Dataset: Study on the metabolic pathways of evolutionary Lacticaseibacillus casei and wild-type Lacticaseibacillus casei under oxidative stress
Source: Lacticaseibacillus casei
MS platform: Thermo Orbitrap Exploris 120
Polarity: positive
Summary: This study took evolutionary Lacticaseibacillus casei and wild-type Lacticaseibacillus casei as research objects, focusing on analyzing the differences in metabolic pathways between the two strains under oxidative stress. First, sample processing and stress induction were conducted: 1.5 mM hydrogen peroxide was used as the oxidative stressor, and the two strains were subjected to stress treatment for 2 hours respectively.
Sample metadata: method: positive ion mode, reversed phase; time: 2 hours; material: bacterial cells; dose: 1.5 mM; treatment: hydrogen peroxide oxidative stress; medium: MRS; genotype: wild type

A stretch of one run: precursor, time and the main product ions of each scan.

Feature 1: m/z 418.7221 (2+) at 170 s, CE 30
102.055 [6];
127.087 [100];
141.102 [12];
155.081 [80];
169.061 [7];
208.108 [12];
226.118 [18];
255.145 [11];
278.148 [8];
283.140 [9];
312.167 [6];
329.193 [27];
440.224 [8];
458.237 [12];
554.304 [21];
555.292 [25];
611.326 [36];
612.315 [37];
613.314 [8];
682.363 [38];
683.352 [48];
684.354 [12]

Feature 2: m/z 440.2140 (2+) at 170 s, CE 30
110.071 [60];
127.086 [30];
143.118 [96];
171.113 [53];
199.108 [21];
217.118 [100];
221.104 [16];
227.103 [21];
267.109 [33];
304.638 [17];
346.156 [26];
355.161 [64];
356.145 [34];
378.142 [16];
396.152 [26];
424.146 [31];
465.210 [47];
493.204 [61];
612.261 [31];
667.352 [21];
709.317 [37];
725.364 [17]

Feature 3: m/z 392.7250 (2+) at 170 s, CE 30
84.044 [16];
86.096 [46];
102.055 [23];
112.087 [17];
115.086 [9];
129.102 [7];
143.118 [9];
169.061 [7];
175.119 [19];
272.171 [8];
312.168 [7];
328.204 [42];
328.704 [16];
329.194 [41];
354.195 [9];
383.719 [34];
384.215 [19];
392.725 [100];
468.269 [22];
495.269 [13];
628.338 [9];
638.373 [14]

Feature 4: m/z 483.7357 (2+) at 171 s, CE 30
116.071 [9];
127.087 [7];
155.082 [8];
171.077 [9];
187.108 [100];
268.128 [8];
305.653 [8];
315.178 [13];
343.172 [28];
357.178 [19];
381.680 [15];
454.231 [21];
485.246 [11];
495.232 [11];
513.242 [96];
514.244 [18];
610.295 [16];
723.345 [6];
752.368 [46];
753.375 [12];
780.364 [65];
781.366 [22]

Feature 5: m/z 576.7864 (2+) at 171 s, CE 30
127.087 [12];
129.102 [10];
155.081 [12];
198.124 [11];
226.119 [51];
242.113 [16];
244.165 [20];
259.140 [21];
283.141 [15];
414.235 [100];
415.239 [14];
496.246 [14];
504.758 [11];
505.254 [10];
542.290 [12];
629.326 [11];
726.378 [59];
727.380 [14];
783.399 [96];
784.403 [27];
894.431 [24];
895.430 [8]

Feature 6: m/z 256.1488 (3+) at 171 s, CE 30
84.044 [85];
84.081 [6];
86.096 [100];
110.071 [7];
112.087 [23];
115.086 [9];
129.102 [10];
141.065 [8];
143.118 [16];
156.077 [6];
169.061 [6];
175.119 [24];
185.103 [19];
213.626 [7];
234.637 [7];
243.151 [36];
272.170 [8];
299.693 [11];
328.204 [26];
328.703 [8];
329.193 [31];
468.264 [8]

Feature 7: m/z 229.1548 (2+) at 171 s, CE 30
70.065 [100];
86.096 [7];
183.149 [4];
229.155 [36]

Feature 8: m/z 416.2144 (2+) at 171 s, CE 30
102.055 [5];
127.086 [3];
129.102 [14];
143.081 [5];
143.118 [18];
147.113 [3];
148.061 [3];
155.081 [5];
171.077 [18];
171.113 [3];
187.107 [6];
189.087 [4];
215.139 [18];
246.109 [100];
272.161 [4];
288.156 [9];
330.658 [7];
547.260 [4];
660.309 [5]

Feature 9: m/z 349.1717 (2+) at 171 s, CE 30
84.044 [45];
86.060 [15];
86.096 [15];
90.055 [90];
101.071 [31];
115.087 [9];
127.087 [100];
129.066 [10];
147.076 [74];
155.081 [70];
171.076 [17];
226.119 [18];
268.129 [17];
283.139 [7];
285.155 [11];
325.150 [45];
326.153 [9];
355.159 [13];
396.187 [8];
422.205 [12];
436.182 [8];
439.229 [12]

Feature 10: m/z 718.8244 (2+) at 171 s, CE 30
169.097 [26];
171.076 [32];
244.129 [85];
414.198 [61];
448.199 [47];
511.251 [100];
512.247 [21];
533.233 [42];
628.270 [54];
654.795 [31];
655.296 [23];
681.319 [44];
728.333 [23];
756.325 [45];
798.339 [43];
895.391 [30];
926.397 [44];
1023.459 [26];
1065.460 [36];
1165.523 [20];
1193.518 [34];
1308.586 [25]

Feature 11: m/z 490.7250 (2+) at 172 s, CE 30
109.028 [10];
126.055 [75];
127.086 [6];
129.102 [11];
138.055 [75];
144.065 [23];
150.055 [16];
168.065 [45];
186.075 [21];
204.086 [36];
210.076 [16];
261.156 [12];
282.144 [7];
310.138 [6];
327.167 [18];
355.161 [10];
372.187 [8];
389.215 [8];
401.203 [15];
418.229 [100];
419.232 [13];
532.272 [18]

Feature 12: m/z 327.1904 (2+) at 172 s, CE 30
70.065 [81];
72.081 [100];
86.096 [15];
110.071 [6];
127.087 [19];
129.102 [10];
141.102 [13];
155.081 [14];
157.097 [11];
169.097 [6];
175.119 [6];
226.616 [6];
249.145 [48];
249.646 [13];
255.145 [9];
312.166 [8];
329.193 [30];
400.230 [77];
401.233 [12];
497.283 [23];
554.304 [50];
555.307 [14]

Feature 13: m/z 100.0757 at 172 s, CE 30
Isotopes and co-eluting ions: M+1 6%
100.039 [1];
100.076 [100]

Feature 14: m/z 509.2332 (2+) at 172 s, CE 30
129.102 [6];
143.118 [6];
147.076 [6];
173.056 [24];
183.113 [14];
201.123 [18];
240.133 [8];
258.144 [44];
294.640 [9];
310.149 [7];
345.187 [8];
442.203 [17];
471.231 [8];
489.242 [19];
571.248 [6];
586.257 [34];
588.273 [51];
589.276 [10];
675.307 [12];
714.318 [13];
732.327 [100];
733.330 [26]

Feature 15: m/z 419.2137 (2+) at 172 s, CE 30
115.086 [16];
127.087 [100];
141.102 [12];
155.081 [86];
175.119 [13];
226.119 [24];
255.145 [13];
269.142 [12];
272.172 [12];
277.656 [11];
283.140 [12];
329.193 [60];
440.226 [14];
458.240 [11];
554.304 [22];
555.290 [34];
611.326 [17];
612.311 [50];
613.313 [12];
682.364 [18];
683.349 [63];
684.352 [20]

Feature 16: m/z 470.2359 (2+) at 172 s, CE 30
101.071 [16];
115.087 [16];
127.087 [38];
141.102 [15];
147.076 [78];
155.081 [44];
169.097 [19];
171.076 [26];
173.092 [51];
197.104 [37];
214.130 [22];
226.118 [18];
244.129 [33];
260.124 [22];
313.156 [16];
361.683 [32];
597.310 [25];
625.305 [100];
626.308 [26];
765.402 [61];
766.402 [25];
793.396 [23]

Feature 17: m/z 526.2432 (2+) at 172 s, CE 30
126.055 [18];
127.087 [60];
129.102 [20];
138.055 [20];
155.081 [58];
168.066 [12];
189.087 [30];
226.118 [17];
286.140 [52];
298.645 [14];
329.156 [18];
341.220 [23];
383.677 [15];
432.205 [15];
489.270 [13];
584.287 [14];
694.362 [21];
766.348 [100];
767.353 [37];
768.369 [17];
825.394 [19];
896.437 [17]

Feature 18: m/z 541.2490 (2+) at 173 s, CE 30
115.087 [41];
127.087 [100];
155.081 [62];
171.076 [32];
187.071 [17];
204.098 [14];
226.119 [56];
268.129 [18];
284.124 [53];
285.157 [49];
301.150 [64];
339.167 [18];
368.198 [17];
396.188 [55];
454.192 [20];
471.220 [77];
483.220 [13];
593.267 [31];
611.279 [38];
763.335 [17];
781.347 [58];
782.351 [18]

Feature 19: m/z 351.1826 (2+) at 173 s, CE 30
86.060 [100];
86.096 [67];
87.063 [13];
87.100 [14];
143.082 [9];
143.118 [96];
144.122 [27];
171.076 [8];
171.112 [10];
232.141 [6];
266.130 [29];
266.631 [83];
267.132 [19];
361.182 [6];
418.204 [41];
419.207 [55];
420.209 [8];
514.230 [6];
515.231 [14];
531.251 [24];
532.255 [63];
533.260 [15]

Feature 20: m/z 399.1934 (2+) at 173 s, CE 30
84.044 [38];
86.060 [42];
86.096 [21];
101.071 [36];
102.055 [22];
127.087 [52];
130.050 [71];
147.076 [74];
155.081 [100];
170.044 [35];
171.076 [22];
187.072 [52];
187.107 [60];
204.098 [47];
244.129 [41];
268.130 [24];
408.189 [20];
413.261 [24];
426.198 [40];
441.257 [23];
583.331 [28];
611.326 [44]

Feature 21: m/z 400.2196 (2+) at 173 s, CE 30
84.081 [3];
86.060 [4];
86.096 [7];
101.071 [4];
127.087 [40];
129.102 [5];
147.076 [6];
155.081 [100];
157.097 [4];
169.133 [6];
171.077 [3];
187.107 [6];
197.128 [5];
212.103 [4];
226.155 [22];
236.139 [5];
244.129 [7];
254.150 [25];
283.177 [4];
311.171 [8];
343.198 [5];
400.224 [14]

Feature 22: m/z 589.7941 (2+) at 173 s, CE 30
127.087 [10];
155.081 [10];
198.124 [8];
226.118 [44];
242.112 [8];
259.140 [17];
283.140 [13];
410.166 [7];
414.237 [13];
509.250 [14];
511.287 [31];
517.766 [14];
518.264 [13];
568.309 [29];
655.339 [10];
752.393 [58];
753.395 [16];
809.414 [100];
810.418 [32];
920.447 [25];
921.447 [9];
937.473 [12]

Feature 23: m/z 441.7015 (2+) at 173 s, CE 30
101.071 [39];
102.055 [14];
127.087 [43];
129.102 [16];
141.066 [22];
155.081 [58];
159.077 [31];
187.071 [27];
187.107 [11];
189.087 [100];
226.119 [11];
244.129 [13];
266.113 [19];
286.140 [67];
337.150 [14];
343.163 [12];
357.145 [16];
394.172 [20];
405.164 [19];
413.261 [13];
451.190 [12];
611.293 [22]

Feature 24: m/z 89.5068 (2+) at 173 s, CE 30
42.034 [11];
44.049 [19];
68.993 [7];
77.999 [100];
78.500 [4];
82.997 [7];
87.004 [91];
87.505 [4];
89.507 [10];
98.512 [8];
113.964 [44];
131.974 [6]

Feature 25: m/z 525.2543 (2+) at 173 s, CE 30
127.087 [100];
129.102 [27];
141.102 [11];
155.081 [99];
169.097 [12];
186.124 [12];
208.108 [16];
212.102 [10];
226.119 [29];
244.165 [10];
283.140 [18];
341.218 [55];
358.172 [19];
583.283 [29];
670.314 [20];
766.350 [16];
767.369 [36];
768.366 [12];
824.389 [43];
825.388 [13];
895.427 [27];
896.427 [11]

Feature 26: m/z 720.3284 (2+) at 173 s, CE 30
169.097 [35];
171.076 [32];
244.129 [100];
245.132 [29];
414.198 [50];
415.201 [37];
448.701 [37];
449.203 [33];
511.252 [71];
512.254 [70];
513.252 [39];
534.238 [38];
628.270 [34];
629.273 [39];
682.319 [36];
757.333 [35];
758.332 [30];
799.342 [36];
927.403 [36];
928.403 [33];
1195.526 [49];
1310.591 [34]

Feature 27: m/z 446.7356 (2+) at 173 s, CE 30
127.087 [23];
141.102 [34];
143.082 [28];
155.081 [24];
169.097 [26];
171.076 [71];
226.119 [20];
258.108 [14];
276.119 [89];
277.122 [9];
361.701 [38];
362.202 [10];
400.230 [8];
497.283 [39];
554.305 [100];
555.307 [22];
625.342 [83];
626.342 [22];
722.394 [45];
723.396 [12];
779.415 [41];
780.419 [14]

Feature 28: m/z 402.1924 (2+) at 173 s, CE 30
86.096 [55];
102.055 [60];
127.087 [14];
129.102 [59];
130.050 [53];
148.060 [100];
155.081 [21];
157.097 [13];
183.149 [13];
185.092 [21];
217.082 [18];
229.155 [33];
235.092 [44];
245.076 [17];
258.143 [19];
332.145 [22];
355.160 [12];
373.172 [21];
444.246 [28];
470.227 [14];
472.241 [59];
473.244 [12]

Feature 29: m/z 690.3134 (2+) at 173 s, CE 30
171.076 [23];
187.108 [100];
244.130 [15];
357.177 [49];
399.672 [18];
448.199 [40];
454.230 [84];
504.721 [14];
533.234 [18];
624.299 [36];
626.286 [22];
628.270 [45];
728.334 [24];
756.327 [42];
798.337 [44];
895.391 [22];
926.395 [44];
1023.449 [16];
1065.457 [28];
1165.525 [14];
1193.519 [26];
1251.564 [20]

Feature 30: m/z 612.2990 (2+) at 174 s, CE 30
127.087 [5];
155.081 [6];
171.076 [5];
187.108 [9];
244.129 [3];
256.129 [8];
268.129 [11];
286.139 [17];
357.177 [21];
369.177 [4];
408.187 [5];
426.198 [9];
454.229 [100];
455.232 [5];
456.209 [13];
511.251 [5];
594.287 [4];
612.301 [10]
